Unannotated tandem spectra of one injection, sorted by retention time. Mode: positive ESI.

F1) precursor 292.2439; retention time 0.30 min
95.0827 83
96.9372 88
98.9325 112
110.1108 102
114.9100 168
118.1053 999
119.1170 93
126.0623 79
130.1199 135
147.1323 92
162.0705 83
164.0531 112
175.1508 195
176.0925 102

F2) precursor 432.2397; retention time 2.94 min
127.0852 999
127.1010 247
129.0999 225
139.0840 244
155.0809 909
174.1061 231
183.1534 225
222.1620 244
260.1285 244
325.1828 321
356.0859 276
370.1577 250
372.1644 231
382.2057 241

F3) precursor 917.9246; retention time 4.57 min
110.0307 568
115.0302 560
136.0763 999
137.0786 508
173.0953 439
263.1609 491
329.1501 465
528.0583 500
632.8149 474
684.7395 534
695.7276 482
781.8876 491
858.0750 448
915.3852 474

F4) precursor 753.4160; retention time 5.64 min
82.9425 111
261.1073 118
287.9558 115
356.7727 113
367.2385 162
392.8415 122
408.7514 111
409.1615 999
410.1707 371
469.2538 120
495.0171 126
593.9942 126
626.1861 132
659.8196 128

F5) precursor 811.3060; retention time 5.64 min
184.0738 83
230.0282 63
250.0613 57
322.1228 71
367.2464 86
410.1069 58
424.8787 67
425.1366 999
426.1404 243
426.3050 61
427.1347 102
428.1467 60
531.1046 57
678.8270 63

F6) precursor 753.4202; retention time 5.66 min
137.0658 136
267.0770 134
303.1069 138
367.2696 194
397.9483 116
409.1584 999
410.1622 140
411.1581 136
461.0138 123
528.0258 127
577.0342 134
609.0685 118
610.7868 142
698.0988 121

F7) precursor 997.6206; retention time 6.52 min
104.1080 303
105.1097 100
184.0691 123
203.0085 89
388.1284 87
483.2502 96
520.3392 999
521.3405 527
522.3400 146
524.2854 131
542.3201 191
543.3176 92
606.5652 87
619.2126 89

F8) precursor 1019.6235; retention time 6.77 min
104.1064 96
184.0723 149
350.3625 52
446.0328 52
496.3367 999
497.3427 198
498.3416 86
502.2997 53
518.3157 186
519.3318 89
520.3256 89
522.3544 92
544.3209 59
545.3408 55

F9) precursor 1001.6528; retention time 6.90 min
104.1056 61
184.0742 84
217.1326 62
482.3634 81
504.3380 112
505.3443 63
518.3119 52
522.3559 999
522.4296 85
523.3576 391
524.2831 102
524.3596 96
544.3441 107
546.3561 51

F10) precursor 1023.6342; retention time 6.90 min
104.1069 102
351.8898 97
445.2734 92
498.3844 100
504.3345 114
522.3533 225
523.3619 106
544.2671 94
544.3371 999
545.3395 360
546.3391 185
548.3905 89
785.5269 94
939.1555 105

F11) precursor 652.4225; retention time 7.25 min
86.0969 135
108.0856 131
156.0981 121
173.0222 111
184.0725 999
184.1044 208
203.0652 172
227.2033 109
323.2660 107
356.1278 121
454.9527 107
484.2677 113
534.3264 113
592.2563 266

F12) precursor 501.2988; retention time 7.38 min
95.0871 44
99.9890 50
120.9672 45
146.0117 53
195.0015 99
334.0083 43
341.3110 62
381.2967 72
443.2609 104
444.2506 65
461.1131 47
461.2624 999
462.2690 108
499.3781 53

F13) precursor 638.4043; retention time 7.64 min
132.0419 130
133.0879 132
167.9791 123
184.0724 999
239.1562 125
245.1355 159
262.2527 116
264.2681 149
335.6779 219
466.3570 125
466.5073 118
497.3767 137
498.3763 123
603.5244 159

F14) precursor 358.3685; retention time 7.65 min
88.0725 77
102.0591 119
106.0874 220
119.0865 114
123.0320 117
140.9142 85
160.9308 104
175.1204 128
184.0733 100
250.9396 114
264.2661 98
340.3614 145
341.3650 93
358.3694 999

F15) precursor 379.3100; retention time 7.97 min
62.0139 109
82.0741 111
112.0837 109
119.0842 116
124.9969 206
131.0522 122
164.9371 167
166.0419 112
182.0828 354
184.0714 165
195.1220 133
264.2585 114
370.8391 118
379.3123 999

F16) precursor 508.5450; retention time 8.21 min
84.0852 93
134.0870 111
157.0157 97
175.0333 110
202.0125 124
232.9620 95
240.2760 106
337.2196 128
338.3595 117
349.2063 100
400.0212 102
423.3477 106
453.3211 98
508.5426 999

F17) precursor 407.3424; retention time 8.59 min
85.0634 69
86.0950 59
95.1316 64
107.0834 57
125.0046 73
167.0091 58
184.0748 355
185.0787 56
206.0275 53
264.2685 66
265.2775 87
316.1503 57
325.2777 61
407.3428 999

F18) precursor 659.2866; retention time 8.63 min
112.1087 127
162.0773 116
184.0753 128
229.0612 120
229.1274 111
279.2387 106
367.2221 104
439.2086 150
490.2913 106
527.1971 121
582.2336 151
583.2434 169
639.3078 160
659.2888 999

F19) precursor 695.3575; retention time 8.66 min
184.0737 232
500.3344 151
525.2511 147
552.4246 170
581.2377 937
582.2491 548
637.3035 459
638.3193 215
639.2988 176
659.2827 999
660.2615 174
691.3182 163
692.3167 296
692.4742 211

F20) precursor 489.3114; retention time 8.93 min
95.0850 56
117.0838 59
122.0306 72
157.0754 76
184.0812 84
197.1262 77
199.0539 62
237.0301 79
310.3098 63
313.1667 83
362.4346 62
400.3393 70
469.1290 56
489.3122 999

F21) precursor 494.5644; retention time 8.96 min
104.1083 77
117.0537 74
173.1370 68
184.0722 128
189.9693 64
242.2440 64
247.2621 76
258.2660 79
267.8769 70
270.2703 75
306.1915 63
406.3476 68
446.1797 97
494.5629 999

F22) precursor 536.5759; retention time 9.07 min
109.1028 54
125.0001 59
147.0126 52
184.0761 51
282.2794 84
284.2951 116
309.2432 62
397.3636 111
398.3845 64
440.3882 60
453.2965 64
478.2760 61
489.2896 59
536.5770 999

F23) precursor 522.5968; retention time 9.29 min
104.1052 91
116.1072 99
165.1643 87
184.0745 93
245.1256 91
278.2068 84
280.2563 81
312.0383 107
314.2088 115
378.3238 87
478.3316 84
519.3557 107
519.3919 84
522.5955 999

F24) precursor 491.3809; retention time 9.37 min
83.9614 577
108.0794 439
128.0701 536
182.0428 601
197.1209 569
336.2497 999
336.3226 487
351.2453 439
380.8861 520
391.9876 536
440.3754 536
449.3411 593
468.4066 528
489.4652 585

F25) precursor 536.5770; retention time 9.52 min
97.0996 49
99.0765 49
159.8028 52
260.2537 61
264.2650 53
266.2948 53
270.3128 50
282.2787 49
284.2965 86
340.3615 81
494.5241 63
533.4253 52
534.3499 50
536.5767 999

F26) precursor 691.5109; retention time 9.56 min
98.1014 128
184.0724 664
204.0886 130
275.2108 138
313.2791 119
353.2315 128
405.2101 136
489.5785 149
504.4731 153
527.6238 144
551.5013 138
689.4727 142
689.5065 180
691.5110 999

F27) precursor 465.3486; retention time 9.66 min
85.1020 181
182.0860 153
183.0849 181
195.0749 161
210.1539 161
280.1702 161
369.3593 204
377.2916 999
378.2972 593
405.2879 508
406.2878 332
423.2971 324
424.2976 202
465.3475 227

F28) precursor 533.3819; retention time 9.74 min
230.1520 406
264.2701 317
265.2644 312
305.1317 291
395.4861 401
421.3381 302
454.7615 317
490.4418 297
491.3975 359
495.2122 323
495.2916 999
496.3098 453
531.3815 427
533.3863 879

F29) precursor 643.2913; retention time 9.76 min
94.0759 133
109.1027 131
111.8565 124
184.0720 116
219.2173 159
245.2316 144
254.1710 122
271.1142 139
284.2675 139
433.1631 120
455.1303 118
509.1772 129
567.2495 120
643.2913 999

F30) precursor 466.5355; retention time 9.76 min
122.0944 132
159.1451 94
184.0708 89
242.2846 190
284.2910 120
346.7442 93
369.3475 98
394.0562 94
394.3419 209
405.2881 155
407.1737 108
438.3001 93
464.4241 271
466.5354 999

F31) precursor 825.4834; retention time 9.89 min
125.0000 136
143.0103 125
184.0737 999
206.0534 243
301.2139 127
305.9807 628
306.9806 251
319.2435 124
434.3807 140
630.6241 183
648.4753 160
766.5659 218
821.5972 149
822.5980 251

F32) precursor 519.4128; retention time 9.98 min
97.1000 265
181.1642 241
207.1305 233
217.2471 297
270.3246 317
271.3175 273
340.8767 253
364.2802 561
377.3293 217
477.3686 999
481.2865 337
497.8482 245
517.3199 241
519.4191 365

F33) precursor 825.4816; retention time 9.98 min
86.0955 85
146.9870 143
184.0735 999
206.0568 110
264.2690 105
305.9810 442
306.9846 148
630.6274 89
642.5756 85
648.6385 76
756.5610 75
766.5681 121
823.5846 132
825.4797 190

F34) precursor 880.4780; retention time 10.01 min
184.0724 264
207.9983 164
259.2065 146
284.0309 143
303.9865 155
305.9820 999
306.9848 143
342.3060 153
445.3412 160
514.2322 143
553.2433 155
576.5104 199
603.5365 164
880.4739 275

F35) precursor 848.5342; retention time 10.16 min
184.0726 999
308.7008 171
577.5141 171
597.4847 313
721.4779 173
723.4808 197
725.5518 261
726.5806 192
780.5551 449
781.5457 349
782.5857 214
782.6426 164
783.5655 204
792.5834 166

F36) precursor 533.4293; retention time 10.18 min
105.0689 290
134.0549 285
160.0216 304
208.8791 309
256.2543 281
284.2903 614
291.0339 290
375.2043 395
378.3014 447
379.2969 409
396.6690 285
491.3779 409
531.3829 290
533.4286 999

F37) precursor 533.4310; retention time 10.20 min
95.0871 999
132.0465 451
141.0724 406
248.1794 518
265.1223 421
267.2889 601
282.3206 406
340.3588 451
354.3783 451
377.1809 413
448.3668 466
491.3836 669
530.3777 421
531.2524 436

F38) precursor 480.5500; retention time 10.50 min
100.0248 164
101.0692 149
184.0762 135
192.1404 138
258.2841 188
268.2977 238
282.3106 190
298.3058 133
326.3100 450
368.3496 138
395.2850 149
432.2416 166
462.3533 153
480.5501 999

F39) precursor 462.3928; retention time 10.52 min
182.0536 213
198.0516 190
228.2143 170
235.1277 167
241.1092 181
267.1199 196
359.3163 161
420.3409 513
421.3410 420
423.2095 179
452.0363 193
459.3519 164
459.4485 210
462.3959 999

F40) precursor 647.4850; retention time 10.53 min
125.1335 80
254.0479 77
263.2581 79
264.2683 156
280.1971 80
313.2717 165
335.2163 126
336.2185 79
392.2399 133
491.3585 112
547.4003 86
644.5120 120
645.4788 292
647.4850 999

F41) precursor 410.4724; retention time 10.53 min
95.0852 168
127.1473 127
171.0330 121
171.1500 105
184.0746 109
186.0747 109
189.1132 127
214.2515 119
242.2799 125
270.3264 113
323.1661 111
377.2947 119
408.3590 117
410.4713 999

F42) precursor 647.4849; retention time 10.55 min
262.2557 70
264.2687 76
280.2699 74
313.2681 94
333.2091 80
335.2235 135
337.2465 116
339.3477 74
377.1089 85
391.2405 82
457.4106 67
507.3694 97
645.4718 120
647.4843 999

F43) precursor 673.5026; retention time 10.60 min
119.0821 122
124.0616 115
203.1189 115
262.2492 122
320.2030 128
335.2203 236
339.2892 140
339.3478 115
585.5354 112
604.2370 115
611.6133 119
671.4857 244
671.6284 161
673.5021 999

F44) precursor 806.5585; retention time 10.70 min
86.0982 232
87.0458 226
146.9825 281
147.0056 118
184.0749 999
185.0803 270
625.5096 153
627.5313 126
738.5485 226
739.5585 302
747.4873 153
751.5281 190
803.6839 114
806.5615 190

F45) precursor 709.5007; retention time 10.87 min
131.0707 148
184.0736 480
228.1784 151
233.1811 187
258.1996 156
264.2762 148
413.2217 162
451.2592 167
452.4831 200
571.4780 233
641.5099 999
642.5172 445
643.6384 154
645.5372 159

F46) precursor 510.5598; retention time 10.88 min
214.2220 74
254.2813 88
256.2603 107
270.2998 78
282.3125 141
284.2958 97
284.3279 74
309.3493 76
378.2755 84
492.5428 95
507.5478 92
508.5459 677
508.5783 999
510.5625 806

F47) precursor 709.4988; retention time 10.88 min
84.0798 130
104.9955 130
184.0750 324
185.0722 137
186.0758 187
282.2734 122
362.2040 118
613.5022 114
641.5143 999
642.5114 381
643.5186 149
648.6141 120
665.4591 137
707.4331 175

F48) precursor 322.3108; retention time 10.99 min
97.0513 139
110.0619 133
111.0656 153
174.1013 107
177.0090 125
180.1356 97
184.0789 119
241.1185 127
257.1305 103
278.1345 131
278.2373 97
309.0336 117
320.1703 119
322.3109 999

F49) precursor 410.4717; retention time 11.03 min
135.1152 129
154.0656 123
175.0282 147
210.0500 104
213.1295 91
216.1233 89
224.1095 147
270.3391 108
347.9557 87
348.2747 93
352.3972 139
364.2916 114
377.1320 125
410.4713 999

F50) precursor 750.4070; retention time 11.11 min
97.0999 164
146.9788 136
157.1179 126
184.0707 191
315.1895 128
469.3491 130
542.0643 128
605.5496 168
609.5126 150
709.3804 999
710.3846 803
711.3788 522
712.3868 233
748.4884 221

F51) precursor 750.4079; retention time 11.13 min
92.8727 108
111.0778 117
158.0111 120
163.1472 110
184.0707 195
596.3997 108
631.4904 108
631.5700 112
709.3814 999
710.3842 535
711.3771 486
712.3837 211
722.6713 112
750.4122 136

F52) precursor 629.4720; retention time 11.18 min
137.0933 81
139.0413 89
150.1082 93
160.1164 81
162.9968 87
174.1352 88
250.0573 96
266.9267 81
313.2661 208
314.2711 85
335.2499 126
576.3782 100
589.4660 93
629.4747 999

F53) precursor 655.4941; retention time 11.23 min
161.1406 119
215.1083 113
257.2777 139
262.2243 139
282.2805 109
283.1971 109
299.3057 166
317.2054 124
332.2892 119
335.2454 115
376.2576 164
634.6389 149
653.5845 117
655.4955 999

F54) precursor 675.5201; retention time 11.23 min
99.0789 120
102.0732 134
166.1014 127
174.1568 147
286.2629 140
337.2356 134
349.2709 147
377.2338 160
518.4070 120
575.4241 129
616.5726 127
673.4914 280
673.5330 169
675.5262 999

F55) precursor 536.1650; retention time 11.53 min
149.0430 522
239.0863 517
262.2559 497
281.0513 551
282.2786 743
299.0610 999
299.3043 906
300.0656 448
300.3120 340
359.0251 404
401.2902 379
415.0334 497
533.5417 350
534.5640 438

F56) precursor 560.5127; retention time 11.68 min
107.0487 358
109.1029 413
242.2156 375
264.2621 304
290.9395 320
295.7263 342
296.9890 282
311.2883 347
312.3519 315
322.3500 614
357.1605 320
416.3917 299
557.4597 299
560.5173 999

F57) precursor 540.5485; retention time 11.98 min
82.9462 133
161.1374 135
162.0572 182
185.8902 141
254.2850 123
255.1226 127
283.2816 149
285.3393 123
336.3623 184
425.0181 154
492.5553 131
537.5812 195
538.5409 180
540.5460 999

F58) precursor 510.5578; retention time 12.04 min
101.0629 85
133.0943 82
185.0072 74
241.2812 83
251.0490 75
254.2827 130
255.2877 95
256.2678 79
282.3136 128
346.2995 77
492.5458 86
508.5765 999
508.6501 74
510.5569 550

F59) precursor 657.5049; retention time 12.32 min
200.9519 220
204.9192 158
243.2312 189
284.2779 152
317.2111 166
373.0784 160
373.2243 177
487.4752 158
556.6898 191
587.4576 208
589.0881 177
592.0446 200
655.5463 295
657.5046 999

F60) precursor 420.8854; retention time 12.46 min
102.0892 869
157.8218 623
158.9646 717
162.0426 635
216.9224 823
226.9498 999
233.0236 646
246.2015 658
296.1712 705
303.1359 646
306.0153 670
321.1408 646
419.1999 752
419.3505 799

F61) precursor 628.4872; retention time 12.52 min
87.0773 77
152.9722 62
173.0798 66
282.3139 63
309.2362 60
313.2749 114
355.2806 66
405.3192 68
517.1437 66
560.5003 999
561.4194 64
561.5038 237
562.5081 164
619.9305 88

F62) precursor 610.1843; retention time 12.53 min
95.0871 135
221.0885 197
239.0961 336
266.9932 141
268.3038 169
281.0548 159
283.2654 180
285.0101 135
286.0125 133
299.0612 338
300.0641 164
355.0696 999
356.0701 310
357.0565 189

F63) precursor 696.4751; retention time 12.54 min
176.0608 60
222.1411 61
245.2724 67
331.1893 64
343.6718 82
430.8293 66
560.5012 999
561.5035 394
562.5038 270
567.4585 78
576.5438 65
594.5479 66
679.6210 62
694.6360 123

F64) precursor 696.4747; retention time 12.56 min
181.0838 90
310.3172 103
311.2970 73
312.2988 105
326.7744 79
336.9828 68
401.2193 76
535.0387 75
560.5008 999
561.5020 497
562.5076 171
563.5049 144
652.6054 78
694.6217 139

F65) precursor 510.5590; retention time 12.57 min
80.9471 97
81.0686 92
133.0991 90
135.0325 106
254.2780 127
256.2638 97
256.2906 111
258.2789 138
282.3137 133
335.1386 117
363.7871 106
492.5573 92
508.5794 999
510.5562 761

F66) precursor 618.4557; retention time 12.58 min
80.9470 229
82.9460 117
159.1125 126
165.0903 180
227.0383 110
357.0659 128
481.3844 128
560.2829 115
560.5020 999
561.5021 641
601.0062 114
615.4437 121
615.5789 216
616.5804 141

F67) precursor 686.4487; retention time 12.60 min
145.1173 150
150.1069 175
180.1091 122
311.3131 140
319.2121 131
371.3570 126
395.3962 146
449.4539 144
474.2942 124
560.5022 999
561.5034 537
562.4998 150
571.4853 148
682.5636 122

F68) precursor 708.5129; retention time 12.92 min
147.0226 133
495.2674 409
495.3526 124
496.2740 267
529.2026 140
551.3288 545
552.3313 545
553.3428 189
607.3926 999
608.3942 547
609.3984 240
663.4558 754
664.4611 585
665.4700 171

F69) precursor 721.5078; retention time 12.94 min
90.9785 99
162.0551 105
168.0797 99
203.0597 85
316.2921 95
383.1440 86
542.4887 129
552.3254 91
605.5593 133
607.3813 151
607.4673 94
663.4554 118
664.4453 90
685.4353 999

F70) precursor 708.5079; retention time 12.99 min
413.4736 84
495.2623 499
496.2660 196
551.3245 679
552.3323 207
553.3242 84
607.3882 999
607.4593 70
608.3894 383
609.3927 130
663.4499 866
664.4561 428
665.4512 127
687.4335 79

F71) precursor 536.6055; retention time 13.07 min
86.8696 134
101.0812 137
104.0040 139
148.9811 153
252.2702 233
264.2695 999
275.0432 139
282.2797 627
283.3234 160
284.2971 259
299.3175 141
341.2034 139
450.9758 132
534.5399 132

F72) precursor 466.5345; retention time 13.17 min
140.1084 70
172.0915 70
176.0873 90
224.0504 72
240.9828 81
242.2868 150
265.0351 86
270.3102 81
278.1944 72
295.1148 72
319.1835 66
353.0775 67
363.2081 89
466.5377 999

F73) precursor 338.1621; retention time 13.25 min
107.0572 309
109.0778 151
125.0808 220
150.0701 233
171.0757 169
172.0862 175
214.0979 202
230.1379 241
254.1403 248
255.1328 175
278.1428 158
296.1496 999
336.1906 307
338.1580 266

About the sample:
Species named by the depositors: Homo sapiens
Acquired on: maXis
Preparation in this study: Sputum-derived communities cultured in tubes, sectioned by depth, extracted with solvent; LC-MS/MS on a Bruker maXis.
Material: sputum culture section
Project: 3D WinCF Tubes
Keywords: cystic fibrosis
